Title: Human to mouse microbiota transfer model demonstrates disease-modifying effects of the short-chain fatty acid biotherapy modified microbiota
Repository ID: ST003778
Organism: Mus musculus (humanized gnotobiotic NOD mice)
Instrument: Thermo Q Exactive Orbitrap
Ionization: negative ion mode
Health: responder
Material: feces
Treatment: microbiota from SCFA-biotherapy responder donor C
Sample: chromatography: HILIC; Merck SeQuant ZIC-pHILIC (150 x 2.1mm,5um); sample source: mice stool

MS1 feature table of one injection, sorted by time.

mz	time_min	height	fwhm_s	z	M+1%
494.1409	8.80	3.4e5	13	-	-
159.0662	8.80	3.3e5	47	-	-
306.0988	8.80	3.1e5	11	-	-
183.0774	8.80	3.0e5	27	-	-
166.0538	8.82	8.8e5	30	-	-
117.0192	8.82	3.5e5	20	-	-
211.0812	8.82	3.4e5	31	-	-
87.0086	8.83	3.0e6	22	-	-
217.0829	8.83	8.0e5	66	-	-
383.1272	8.83	5.2e5	29	-	-
242.0777	8.83	4.8e5	67	-	-
163.0502	8.83	4.8e5	24	-	-
228.0514	8.83	3.4e5	63	-	-
182.0822	8.83	3.4e5	20	-	-
377.1030	8.83	3.4e5	49	-	-
177.0675	8.83	2.9e5	15	-	-
163.0611	8.85	1.7e6	53	-	-
242.0668	8.85	1.6e6	18	-	-
160.0074	8.85	1.2e6	16	-	-
202.0290	8.85	9.3e5	15	-	-
443.0903	8.85	4.5e5	18	-	-
354.1190	8.85	3.4e5	26	-	-
331.1024	8.86	8.7e5	24	-	-
355.1491	8.86	5.7e5	36	-	-
401.1069	8.86	4.0e5	36	-	-
209.0455	8.86	3.4e5	28	-	-
359.1459	8.86	3.4e5	29	-	-
272.0891	8.86	3.0e5	37	-	-
205.0175	8.88	7.1e5	15	-	-
304.0830	8.88	3.9e5	17	-	-
213.1244	8.88	3.1e5	28	-	-
358.1130	8.89	6.5e5	19	-	-
203.0926	8.89	4.4e5	66	-	-
165.0300	8.89	3.8e5	26	-	-
303.1448	8.89	3.0e5	6	-	-
302.1244	8.89	2.9e5	27	-	-
113.0244	8.91	2.0e6	20	-	-
157.0141	8.91	1.9e6	17	-	-
255.0988	8.91	1.9e6	17	-	-
219.0510	8.91	1.1e6	31	-	-
182.0540	8.91	7.8e5	14	-	-
99.0450	8.91	5.1e5	53	-	-
257.1148	8.91	2.8e5	8	-	-
283.1417	8.92	1.2e6	56	-	-
368.0987	8.92	3.9e5	34	-	-
461.1083	8.92	3.9e5	23	-	-
148.0697	8.92	3.8e5	15	-	-
857.1767	8.92	3.7e5	18	-	-
329.1149	8.92	3.5e5	18	-	-
160.0402	8.92	3.2e5	16	-	-
116.0174	8.92	2.9e5	10	-	-
207.0662	8.92	2.8e5	10	-	-
355.1032	8.92	2.8e5	23	-	-
281.0663	8.94	8.8e5	17	-	-
428.5869	8.94	4.4e5	23	-	-
260.0233	8.94	3.9e5	26	-	-
317.1970	8.94	3.6e5	14	-	-
221.0666	8.95	2.6e6	26	-	-
289.0927	8.95	2.1e6	27	1	11
264.0183	8.95	4.4e5	18	-	-
161.0819	8.95	3.7e5	26	-	-
339.1310	8.95	3.7e5	26	-	-
105.0556	8.95	2.7e5	11	-	-
233.0666	8.97	2.2e6	25	-	-
188.0563	8.97	1.6e6	26	-	-
145.0658	8.97	9.3e5	14	-	-
346.1138	8.97	5.0e5	25	-	-
185.0455	8.99	2.4e6	19	1	10
282.1099	8.99	1.3e6	67	-	-
428.0851	8.99	8.3e5	17	-	-
193.0175	8.99	7.7e5	28	-	-
298.1065	8.99	7.0e5	18	-	-
143.0713	8.99	3.6e5	74	-	-
372.1888	8.99	3.6e5	10	-	-
243.0875	9.00	1.4e6	31	-	-
382.1617	9.00	1.4e6	29	-	-
142.0508	9.00	1.1e6	72	-	-
144.0301	9.00	9.1e5	19	-	-
109.0294	9.00	7.6e5	22	-	-
242.0127	9.00	5.8e5	16	-	-
117.0192	9.00	2.9e5	5	-	-
301.1053	9.00	2.8e5	19	-	-
229.0364	9.02	1.5e6	19	-	-
266.0666	9.02	9.0e5	47	-	-
198.0230	9.02	5.2e5	14	-	-
228.1352	9.02	4.0e5	18	-	-
375.1291	9.02	3.4e5	12	-	-
179.0567	9.02	3.1e5	33	-	-
563.1399	9.02	2.9e5	18	-	-
141.0556	9.03	6.9e5	63	-	-
329.0868	9.03	4.0e5	39	-	-
306.0997	9.03	3.7e5	16	-	-
304.1514	9.03	3.5e5	31	-	-
186.0407	9.03	3.1e5	39	-	-
177.0403	9.05	2.2e6	16	-	-
443.1247	9.05	5.9e5	16	-	-
388.1722	9.05	4.3e5	84	-	-
398.1401	9.05	3.4e5	15	-	-
129.0193	9.06	1.9e6	18	-	-
557.1407	9.06	8.8e5	25	-	-
